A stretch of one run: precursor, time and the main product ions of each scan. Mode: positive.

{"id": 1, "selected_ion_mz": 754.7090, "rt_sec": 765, "msms": [[146.980, 15], [178.012, 14], [198.868, 14], [241.046, 13], [254.822, 14], [256.826, 18], [341.017, 14], [342.023, 14], [362.138, 18], [370.742, 20], [372.734, 39], [376.733, 16], [428.699, 33], [430.697, 59], [432.694, 66], [432.923, 14], [434.690, 20], [436.697, 31], [445.806, 14], [483.703, 16], [485.694, 22], [486.656, 40], [488.655, 100], [490.653, 61], [503.121, 14], [544.721, 14], [546.613, 14], [711.386, 20]]}

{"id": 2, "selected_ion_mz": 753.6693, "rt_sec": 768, "msms": [[133.022, 14], [196.865, 14], [198.858, 17], [214.942, 14], [258.818, 17], [318.199, 14], [318.776, 18], [321.085, 16], [330.258, 15], [334.295, 14], [370.738, 15], [374.736, 21], [376.733, 24], [427.738, 17], [428.692, 30], [429.735, 20], [430.697, 94], [431.735, 14], [432.690, 88], [434.692, 72], [434.747, 14], [483.689, 16], [485.700, 27], [486.660, 32], [488.651, 100], [543.648, 19], [544.608, 17], [546.610, 15]]}

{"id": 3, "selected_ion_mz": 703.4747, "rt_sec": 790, "msms": [[120.992, 14], [124.936, 12], [142.942, 11], [158.963, 11], [185.990, 20], [186.992, 11], [194.999, 13], [197.028, 16], [216.919, 17], [218.926, 15], [226.950, 63], [242.919, 16], [298.857, 13], [302.812, 11], [327.151, 16], [362.922, 16], [382.802, 11], [410.856, 11], [430.913, 17], [431.950, 18], [452.798, 12], [475.882, 12], [558.471, 13], [574.412, 11], [584.802, 12], [590.808, 12], [591.368, 13], [703.477, 100]]}

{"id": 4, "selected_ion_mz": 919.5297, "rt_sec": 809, "msms": [[80.955, 68], [140.069, 56], [165.079, 64], [189.088, 71], [259.131, 54], [305.865, 59], [313.209, 66], [321.253, 60], [401.205, 61], [420.733, 61], [559.147, 49], [565.846, 59], [574.595, 54], [594.589, 82], [610.584, 59], [635.903, 100], [668.642, 68], [675.000, 54], [682.941, 58], [690.630, 53], [700.633, 60], [709.803, 55], [712.804, 54], [713.749, 64], [716.609, 54], [773.563, 54], [774.558, 52], [808.516, 65]]}

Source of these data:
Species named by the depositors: Porites
Mass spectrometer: maXis
Method: maXis QTOF
Title: Coral Interface Metabolomics
MassIVE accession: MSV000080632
